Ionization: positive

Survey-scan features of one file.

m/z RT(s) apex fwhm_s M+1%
235.185 3287 1.0e4 20 -
924.270 3287 1.0e4 16 -
374.569 3287 1.0e4 11 -
376.052 3287 9.9e3 18 -
1124.541 3288 2.1e4 42 -
266.232 3288 1.4e4 12 -
777.233 3288 1.2e4 14 -
727.395 3288 1.0e4 18 -
304.646 3288 6.9e3 7 -
1121.733 3288 5.7e3 16 -
363.181 3290 1.8e4 12 -
1132.738 3290 1.0e4 32 -
810.939 3290 8.4e3 19 -
1124.795 3290 8.3e3 28 -
1101.629 3290 7.0e3 11 -
1127.692 3292 1.5e4 49 -
470.357 3292 1.3e4 24 -
363.189 3292 7.1e3 16 -
1001.288 3292 6.4e3 7 -
696.349 3292 6.3e3 18 -
363.165 3292 6.1e3 11 -
188.021 3294 1.2e4 14 -
728.332 3294 5.4e3 7 -
377.046 3295 1.3e4 9 -
792.444 3295 6.9e3 14 -
382.029 3297 2.6e4 9 -
1368.385 3297 1.9e4 52 -
1286.170 3297 1.1e4 10 -
726.409 3297 8.7e3 10 -
379.034 3302 2.9e4 15 -
117.590 3302 1.9e4 11 -
117.590 3302 1.9e4 17 -
189.019 3302 1.8e4 10 -
189.015 3304 2.7e4 11 -
379.044 3304 2.7e4 16 -
304.646 3304 2.6e4 16 -
304.636 3304 2.4e4 11 -
188.021 3304 1.9e4 17 -
269.809 3304 1.5e4 17 -
189.020 3304 1.2e4 15 -
811.458 3304 1.1e4 10 -
405.447 3305 2.9e4 13 -
1495.769 3305 2.0e4 127 -
117.589 3305 1.8e4 11 -
376.051 3305 1.2e4 8 -
1081.224 3307 2.9e4 13 -
1080.554 3307 2.8e4 16 -
304.644 3307 2.5e4 16 -
541.273 3307 2.2e4 8 -
657.266 3307 1.9e4 19 -
818.397 3307 1.8e4 19 134
1124.724 3307 1.5e4 10 -
312.002 3307 1.2e4 6 -
117.590 3307 1.1e4 28 -
378.046 3308 2.7e4 13 -
380.041 3308 2.6e4 30 -
405.460 3308 2.5e4 10 -
203.096 3308 1.2e4 13 -
153.998 3310 9.2e3 5 -
304.629 3310 8.0e3 15 -
223.557 3310 6.1e3 8 -
154.997 3312 1.1e4 14 -
308.997 3312 1.0e4 37 -
550.827 3312 7.4e3 8 -
1114.981 3312 7.1e3 18 -
155.000 3312 6.5e3 18 -
223.554 3312 5.7e3 12 -
310.003 3313 1.9e4 43 -
304.636 3319 2.6e4 20 -
1219.564 3319 2.4e4 19 -
534.937 3319 2.3e4 9 65
1116.058 3319 2.1e4 20 -
305.143 3319 1.7e4 6 -
1120.731 3319 1.6e4 6 -
843.456 3319 1.6e4 17 -
154.998 3319 1.6e4 7 -
154.999 3319 1.5e4 6 -
562.341 3319 1.4e4 15 -
154.997 3319 1.4e4 6 -
203.097 3319 1.4e4 6 -
309.986 3319 1.4e4 6 -
626.280 3319 1.4e4 22 -
153.999 3319 1.4e4 20 -
810.824 3319 1.3e4 6 -
1101.557 3319 1.2e4 6 -
812.921 3319 1.2e4 12 -
550.851 3319 1.1e4 19 -
405.219 3319 1.1e4 5 -
1115.524 3319 1.0e4 12 -
642.275 3319 1.0e4 6 -
304.629 3319 1.0e4 5 -
306.980 3319 1.0e4 12 -
812.375 3319 9.1e3 7 -
611.300 3319 8.0e3 14 -
308.977 3319 7.9e3 7 -
223.558 3319 7.3e3 9 -
818.871 3319 7.1e3 15 -
608.264 3319 7.1e3 7 -
405.439 3319 6.7e3 9 -
1253.538 3319 5.3e3 6 -
608.275 3319 4.9e3 18 -
1125.729 3319 4.6e3 7 -
1114.519 3322 6.1e3 9 -
810.844 3324 9.8e3 9 -
154.001 3327 9.4e3 9 -
265.958 3327 2.3e3 6 -
269.948 3329 9.3e3 21 -
1217.472 3329 3.6e3 9 -
609.230 3330 1.0e4 25 -
154.000 3330 1.0e4 23 -
1217.605 3330 4.1e3 20 -
611.277 3332 8.6e3 23 -
377.041 3333 1.5e4 20 -
1124.722 3333 1.0e4 33 -
1101.617 3335 1.6e4 22 66
562.319 3336 4.9e3 23 -
309.008 3336 4.8e3 8 -
551.852 3338 1.5e4 6 -
541.282 3338 1.3e4 25 -
153.998 3338 9.0e3 23 -
310.994 3338 7.1e3 12 -
811.941 3338 6.5e3 17 -
1217.518 3338 6.3e3 15 -
1081.553 3338 5.1e3 12 -
550.852 3338 5.0e3 41 -
1119.652 3338 3.6e3 33 -
312.991 3338 3.1e3 30 -
265.952 3339 9.3e3 19 -
561.862 3341 3.3e3 38 -
312.998 3342 2.0e4 13 -
380.032 3342 1.9e4 27 -
810.341 3342 1.5e4 11 -
304.628 3342 3.6e3 54 -
154.999 3344 4.9e3 22 -
550.836 3344 4.3e3 28 -
405.217 3344 4.0e3 32 -
405.703 3344 3.5e3 16 -
562.344 3347 5.1e3 13 -
835.411 3349 5.2e3 48 -
405.204 3349 5.2e3 11 -
310.008 3349 2.8e3 16 -
1080.220 3352 5.6e3 17 -
405.468 3352 2.8e3 11 -
267.951 3355 2.8e4 13 -
154.000 3355 9.1e3 18 -
309.986 3355 7.5e3 14 -
203.096 3355 4.7e3 24 -
377.041 3357 8.3e3 8 -
1125.728 3357 4.4e3 17 -
540.956 3357 2.6e3 16 -
267.954 3357 2.4e3 14 -
154.001 3358 6.3e3 6 -
235.179 3360 2.4e4 6 -
1233.553 3362 3.5e3 24 -
1080.860 3362 3.2e3 10 -
309.010 3362 1.6e3 8 -
1122.551 3363 3.3e3 10 -
580.274 3363 2.6e3 16 -
405.704 3363 2.2e3 19 -
1361.327 3363 1.7e3 10 -
380.032 3366 2.0e4 11 -
154.001 3366 1.1e4 6 -
405.460 3366 9.6e3 16 -
269.948 3366 8.9e3 32 -
1217.520 3366 6.8e3 19 -
405.712 3366 4.2e3 29 -
844.461 3366 4.2e3 14 -
561.826 3366 4.1e3 30 -
609.181 3366 1.8e3 13 -
376.022 3366 1.6e3 10 -
307.989 3368 1.0e4 14 -
203.096 3368 4.3e3 8 -
1114.522 3368 3.8e3 19 -
1219.523 3368 2.2e3 16 -
819.372 3368 1.5e3 10 -
313.992 3370 8.4e3 18 -
535.273 3370 3.1e3 8 -
609.371 3370 2.4e3 22 -
1101.617 3371 9.9e3 13 -
378.028 3371 6.2e3 19 -
822.412 3371 5.7e3 19 -
265.957 3371 4.5e3 11 -
405.219 3371 4.4e3 16 -
1419.197 3371 4.3e3 8 -
306.980 3371 4.2e3 13 -
1125.765 3371 3.5e3 18 -
1361.667 3371 3.2e3 26 -
611.310 3371 2.8e3 14 -
154.000 3373 1.4e4 14 -
312.000 3373 8.0e3 13 -
309.986 3373 7.6e3 34 -
155.000 3373 7.4e3 8 -
311.990 3373 5.2e3 10 -
611.278 3373 5.2e3 14 -
609.221 3373 4.8e3 21 -
155.996 3373 2.8e3 19 -
1218.520 3374 4.4e3 38 -
1279.561 3374 3.7e3 10 -
811.958 3374 1.9e3 10 -
405.437 3376 2.4e3 24 -
